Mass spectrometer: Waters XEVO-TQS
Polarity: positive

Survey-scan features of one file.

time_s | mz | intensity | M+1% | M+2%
266 | 127.918 | 3.1e6 | - | -
266 | 194.965 | 3.0e6 | - | -
266 | 148.859 | 2.9e6 | - | -
266 | 195.157 | 2.9e6 | - | -
266 | 238.893 | 2.8e6 | - | -
266 | 194.709 | 2.7e6 | - | -
266 | 194.773 | 2.5e6 | - | -
268 | 73.547 | 4.0e6 | - | -
268 | 222.756 | 2.8e6 | - | -
268 | 133.681 | 2.8e6 | - | -
268 | 133.553 | 2.8e6 | - | -
268 | 177.035 | 2.6e6 | - | -
268 | 221.604 | 2.6e6 | - | -
268 | 176.651 | 1.9e6 | - | -
270 | 295.689 | 2.4e6 | - | -
270 | 138.869 | 2.1e6 | - | -
270 | 199.255 | 1.6e6 | - | -
272 | 223.140 | 3.9e6 | - | -
272 | 179.212 | 2.7e6 | - | -
272 | 55.679 | 2.0e6 | - | -
274 | 179.917 | 2.5e6 | - | -
274 | 179.276 | 2.3e6 | - | -
274 | 239.085 | 1.9e6 | - | -
274 | 55.999 | 1.8e6 | - | -
276 | 149.563 | 3.1e6 | - | -
276 | 453.516 | 2.3e6 | - | -
278 | 199.063 | 1.9e6 | - | -
280 | 164.868 | 5.7e6 | - | -
280 | 164.996 | 5.6e6 | - | -
280 | 161.218 | 5.2e6 | - | -
280 | 165.124 | 4.7e6 | - | -
280 | 165.060 | 4.6e6 | - | -
280 | 164.804 | 4.3e6 | - | -
280 | 68.487 | 2.6e6 | - | -
280 | 180.109 | 2.2e6 | - | -
282 | 160.962 | 6.5e6 | - | -
282 | 164.612 | 5.1e6 | - | -
282 | 160.898 | 5.0e6 | - | -
282 | 160.770 | 3.7e6 | - | -
282 | 195.029 | 3.6e6 | - | -
